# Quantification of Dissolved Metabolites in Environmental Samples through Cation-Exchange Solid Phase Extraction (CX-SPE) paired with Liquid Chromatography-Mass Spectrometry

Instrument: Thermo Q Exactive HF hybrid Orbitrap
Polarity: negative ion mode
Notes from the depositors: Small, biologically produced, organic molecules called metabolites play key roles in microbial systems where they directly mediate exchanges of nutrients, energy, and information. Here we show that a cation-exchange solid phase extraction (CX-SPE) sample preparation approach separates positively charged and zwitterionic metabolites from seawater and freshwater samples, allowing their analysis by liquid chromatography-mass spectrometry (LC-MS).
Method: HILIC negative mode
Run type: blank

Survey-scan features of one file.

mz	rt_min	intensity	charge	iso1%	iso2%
150.067	8.44	5.4e5	-	-	-
105.045	8.44	5.3e5	-	-	-
202.073	8.44	4.9e5	-	-	-
179.057	8.44	4.9e5	-	-	-
172.062	8.44	4.7e5	-	-	-
162.067	8.44	4.7e5	-	-	-
108.019	8.44	4.4e5	-	-	-
189.078	8.44	4.3e5	-	-	-
146.072	8.44	4.2e5	-	-	-
199.007	8.44	4.2e5	-	-	-
198.078	8.44	4.1e5	-	-	-
144.056	8.44	3.7e5	-	-	-
256.087	8.44	3.7e5	-	-	-
225.090	8.44	3.6e5	-	-	-
177.078	8.44	3.6e5	-	-	-
61.001	8.69	4.3e5	-	-	-
167.997	8.78	1.2e6	1	4	4
165.981	8.78	5.2e5	-	-	-
170.996	8.83	6.7e5	-	-	-
61.987	8.86	1.2e7	-	-	-
107.035	8.86	6.8e6	1	4	-
132.056	8.86	2.9e6	1	7	-
109.040	8.86	2.2e6	1	6	-
82.040	8.86	2.1e6	-	-	-
66.009	8.86	1.6e6	-	-	-
131.036	8.86	1.4e6	-	-	-
171.067	8.86	1.2e6	1	9	-
163.062	8.86	9.7e5	-	-	-
120.056	8.86	9.2e5	1	7	-
134.035	8.86	9.0e5	-	-	-
118.040	8.86	8.3e5	-	-	-
90.009	8.86	7.9e5	-	-	-
159.067	8.86	7.7e5	-	-	-
130.040	8.86	7.3e5	-	-	-
173.083	8.86	7.0e5	-	-	-
135.067	8.86	6.9e5	-	-	-
122.035	8.86	6.8e5	-	-	-
147.067	8.86	6.5e5	-	-	-
200.094	8.86	6.1e5	-	-	-
175.062	8.86	5.6e5	-	-	-
186.078	8.86	5.5e5	-	-	-
108.019	8.86	5.2e5	-	-	-
150.067	8.86	5.2e5	-	-	-
123.056	8.86	4.7e5	-	-	-
146.072	8.86	4.4e5	-	-	-
95.024	8.86	4.3e5	-	-	-
162.067	8.86	4.0e5	-	-	-
198.078	8.86	4.0e5	-	-	-
189.078	8.86	3.9e5	-	-	-
144.056	8.86	3.9e5	-	-	-
184.062	8.86	3.7e5	-	-	-
172.062	8.86	3.7e5	-	-	-
202.074	8.86	3.6e5	-	-	-
137.986	8.92	6.7e6	1	2	4
96.976	9.03	8.4e5	-	-	-
96.976	9.18	8.0e5	-	-	-
246.058	9.27	4.8e5	1	9	37
208.935	9.29	1.2e6	-	-	-
187.097	9.29	7.2e5	-	-	-
286.913	9.29	5.3e5	-	-	-
210.932	9.29	4.6e5	-	-	-
88.003	9.33	1.2e6	-	-	-
241.011	9.37	4.8e5	1	9	-
80.964	9.40	7.6e5	-	-	-
61.987	9.44	1.9e6	-	-	-
179.035	9.60	7.3e5	-	-	-
106.040	9.88	7.1e6	1	5	2
61.987	9.88	4.1e6	-	-	-
107.035	9.88	3.0e6	1	5	-
132.056	9.88	1.6e6	1	6	2
83.024	9.88	1.5e6	1	4	-
91.029	9.88	1.0e6	-	-	-
82.040	9.88	9.3e5	-	-	-
120.056	9.88	6.8e5	1	7	9
65.013	9.88	6.5e5	-	-	-
92.024	9.88	6.2e5	-	-	-
163.062	9.88	6.0e5	-	-	-
171.067	9.88	6.0e5	1	9	-
131.036	9.88	5.8e5	-	-	-
134.035	9.88	5.4e5	-	-	-
130.040	9.88	5.3e5	-	-	-
105.045	9.88	5.2e5	-	-	-
118.040	9.88	5.1e5	1	6	-
159.067	9.88	4.6e5	-	-	-
122.035	9.88	4.5e5	-	-	-
66.009	9.88	4.4e5	-	-	-
68.013	9.88	4.1e5	-	-	-
81.045	9.88	3.9e5	-	-	-
150.067	9.88	3.6e5	-	-	-
61.987	10.10	2.3e6	-	-	-
230.013	10.15	1.4e6	1	9	5
173.082	10.15	3.8e5	-	-	-
210.004	10.21	5.5e5	1	11	-
128.032	10.32	1.8e6	-	-	-
95.975	10.38	9.0e5	-	-	-
226.011	10.52	6.4e5	1	8	-
129.019	10.54	1.5e6	1	5	-
85.028	10.54	3.6e5	-	-	-
132.056	10.81	1.0e6	1	8	-
131.036	10.81	5.0e5	1	7	-
130.040	10.81	4.7e5	-	-	-
122.035	10.83	3.7e5	-	-	-
115.003	10.89	2.3e6	1	4	-
71.013	10.89	4.8e5	-	-	-
143.034	10.94	9.1e5	1	6	-
116.928	11.18	4.4e5	-	-	-
61.987	11.44	2.7e6	-	-	-
95.979	11.47	2.1e6	-	-	-
351.042	11.47	1.7e6	-	-	-
174.954	11.47	6.5e5	-	-	-
286.913	11.47	3.9e5	-	-	-
94.980	11.49	4.1e7	-	-	-
172.957	11.49	1.0e7	-	-	-
76.969	11.49	5.4e6	-	-	-
154.947	11.49	4.1e6	-	-	-
232.925	11.49	2.0e6	-	-	-
96.976	11.49	1.4e6	-	-	-
173.957	11.49	1.0e6	1	15	-
155.946	11.49	4.0e5	1	15	-
310.903	11.49	3.6e5	1	27	-
165.019	11.58	5.1e6	1	9	1
121.029	11.58	1.8e6	1	8	-
61.987	11.71	2.5e6	-	-	-
100.985	12.15	5.7e5	-	-	-
229.018	12.21	1.0e6	1	11	5
111.970	12.26	1.8e6	-	-	-
154.947	12.52	1.4e6	-	-	-
61.987	12.54	1.8e6	-	-	-
83.024	12.57	1.2e6	-	-	-
65.013	12.59	5.3e5	-	-	-
389.127	12.65	3.7e5	-	-	-
353.150	12.67	4.2e6	-	-	-
352.147	12.67	5.1e5	-	-	-
147.029	12.67	4.8e5	-	-	-
61.001	12.68	3.8e5	-	-	-
121.044	12.80	8.0e6	1	4	1
96.976	12.80	6.2e5	-	-	-
77.054	12.80	5.9e5	-	-	-
117.018	12.80	5.0e5	-	-	-
171.016	12.85	6.9e5	-	-	-
103.003	13.27	4.7e5	-	-	-
133.013	13.38	2.4e6	1	4	-
165.019	13.42	1.1e6	-	-	-
162.960	13.48	5.5e5	-	-	-
188.939	13.53	3.7e5	-	-	-
100.985	13.66	6.3e5	-	-	-
122.967	13.78	3.9e5	-	-	-
61.987	13.93	1.6e6	-	-	-
228.932	13.94	5.8e5	-	-	-
61.987	14.13	1.6e6	-	-	-
116.928	14.24	6.9e5	-	-	-
116.928	14.38	4.8e5	-	-	-
99.989	14.39	3.0e6	-	-	-
200.986	14.41	1.4e7	1	7	4
222.968	14.41	3.8e5	-	-	-
61.987	14.42	1.5e6	-	-	-
155.988	14.42	1.4e6	1	6	5
288.950	14.69	3.8e5	-	-	-
61.987	14.71	1.4e6	-	-	-
80.964	14.72	6.2e5	-	-	-
88.987	14.77	6.1e6	-	-	-
132.056	14.80	8.3e5	-	-	-
96.976	14.85	4.2e5	-	-	-
138.970	14.91	7.6e6	1	2	4
118.941	14.91	2.4e6	-	-	-
216.909	14.91	1.4e6	-	-	-
79.956	14.91	6.9e5	-	-	-
61.996	14.91	3.6e5	-	-	-
96.959	14.95	5.6e7	1	0	4
194.927	14.95	4.0e6	-	-	-
174.937	14.95	5.0e5	-	-	-
61.001	14.95	4.9e5	-	-	-
97.958	14.95	4.2e5	-	-	-
252.915	14.99	7.4e5	-	-	-
270.926	15.01	3.7e5	-	-	-
61.987	15.03	1.2e6	-	-	-
158.934	15.09	4.1e5	-	-	-
154.947	15.26	4.6e5	-	-	-
100.985	15.27	5.9e5	-	-	-
88.987	15.27	4.5e5	-	-	-
172.958	15.36	1.1e6	-	-	-
61.987	15.47	1.3e6	-	-	-
95.979	15.63	6.1e5	-	-	-
100.985	15.72	5.5e5	-	-	-
118.941	15.81	4.5e5	1	6	-
80.964	15.83	5.6e5	-	-	-
132.056	15.99	1.1e6	-	-	-
65.013	15.99	9.3e5	-	-	-
92.024	15.99	7.7e5	-	-	-
66.009	15.99	4.8e5	-	-	-
122.035	15.99	4.8e5	1	6	-
61.987	16.03	1.5e6	-	-	-
100.985	16.03	5.7e5	-	-	-
95.979	16.09	5.4e5	-	-	-
131.036	16.12	5.6e5	-	-	-
116.928	16.32	1.5e6	-	-	-
194.906	16.34	7.7e5	-	-	-
135.944	16.40	9.5e5	-	-	-
137.940	16.40	3.6e5	-	-	-
61.987	16.78	1.2e6	-	-	-
